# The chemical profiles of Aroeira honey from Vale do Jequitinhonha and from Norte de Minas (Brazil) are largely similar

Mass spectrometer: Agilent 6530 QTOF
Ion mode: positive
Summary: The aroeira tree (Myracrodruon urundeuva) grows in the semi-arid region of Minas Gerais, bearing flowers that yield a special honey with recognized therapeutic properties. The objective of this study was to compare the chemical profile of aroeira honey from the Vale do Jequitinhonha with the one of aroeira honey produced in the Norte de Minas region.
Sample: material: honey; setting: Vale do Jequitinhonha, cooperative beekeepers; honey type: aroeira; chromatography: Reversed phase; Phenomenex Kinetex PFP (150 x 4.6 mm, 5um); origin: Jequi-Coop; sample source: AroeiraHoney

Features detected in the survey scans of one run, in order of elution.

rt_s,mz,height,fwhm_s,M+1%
70,165.901,1.6e3,4,-
71,441.800,1.5e3,5,-
71,135.080,9.2e2,10,-
71,371.316,1.6e3,42,41
71,185.901,9.7e2,10,-
71,184.888,9.4e2,5,-
72,279.160,2.9e3,25,-
72,382.147,1.4e3,6,-
72,146.095,1.0e3,9,-
72,124.039,9.3e2,12,-
72,123.117,9.0e2,4,-
72,309.127,8.9e2,8,-
72,105.034,1.8e3,4,-
72,338.340,9.8e2,5,-
72,166.958,8.7e2,3,-
73,122.968,1.5e3,5,-
73,275.261,8.9e2,4,-
74,167.034,2.5e3,38,-
74,419.315,2.2e3,26,-
74,110.033,9.0e2,3,-
74,331.319,1.7e3,27,-
74,105.069,1.0e3,8,-
74,107.085,9.9e2,6,-
74,152.057,8.9e2,6,-
75,127.039,2.0e3,19,-
75,109.028,2.7e3,5,-
75,414.273,1.5e3,5,-
75,110.009,1.3e3,6,-
75,273.222,1.2e3,8,-
75,195.912,9.0e2,8,-
76,250.086,1.9e3,18,29
76,127.071,9.9e2,5,-
77,122.097,3.0e3,4,-
77,109.944,2.5e3,2,-
77,179.070,2.1e3,23,-
77,329.170,1.4e3,5,-
77,382.147,1.4e3,23,-
77,163.039,1.2e3,5,-
77,125.928,1.2e3,3,-
77,271.205,1.2e3,8,-
77,151.030,1.1e3,10,-
77,101.060,1.0e3,12,-
77,213.185,9.9e2,6,-
77,111.044,1.9e3,17,-
77,113.059,1.1e3,3,-
77,221.118,1.0e3,3,-
78,273.184,1.9e3,9,-
78,422.325,1.0e3,17,-
78,297.238,1.2e3,4,-
78,161.095,9.8e2,9,-
78,236.150,9.0e2,9,-
79,129.058,1.1e3,4,-
79,127.073,1.2e3,23,-
79,255.267,9.9e2,8,-
79,325.271,9.7e2,11,-
80,271.207,1.1e3,4,-
81,108.913,9.5e2,7,-
81,295.266,9.4e2,16,-
81,441.802,1.3e3,12,-
82,166.960,1.4e3,7,-
82,353.303,1.3e3,24,-
82,141.003,1.1e3,12,-
82,116.931,1.1e3,15,-
82,121.098,8.9e2,10,-
83,203.053,3.0e3,47,-
84,110.071,2.0e3,41,-
84,132.003,8.7e2,15,-
85,234.150,1.3e3,17,-
86,273.223,9.5e2,4,-
87,141.959,1.2e3,7,-
88,109.944,2.3e3,3,-
88,122.967,2.2e3,15,-
88,133.065,1.2e3,15,-
88,122.096,3.4e3,3,-
88,297.241,1.7e3,7,-
88,125.929,1.2e3,4,-
88,216.123,1.0e3,10,-
89,109.102,2.1e3,5,-
89,113.059,9.4e2,6,-
89,119.087,8.8e2,9,-
89,273.185,1.6e3,25,-
90,129.055,1.7e3,12,-
90,193.929,1.1e3,6,-
90,271.261,9.3e2,8,-
90,329.173,1.7e3,9,-
91,137.133,9.0e2,2,-
91,110.010,1.7e3,6,-
91,126.967,1.1e3,13,-
91,134.942,1.0e3,24,-
92,271.203,1.0e3,10,-
92,115.039,1.0e3,6,-
92,156.929,1.0e3,9,-
92,124.962,8.7e2,9,-
93,216.123,1.1e3,2,-
93,165.904,9.4e2,8,-
93,445.801,9.0e2,5,44
93,257.247,8.7e2,3,-
94,527.398,9.6e2,6,-
95,118.086,2.7e3,54,-
95,116.930,1.2e3,5,-
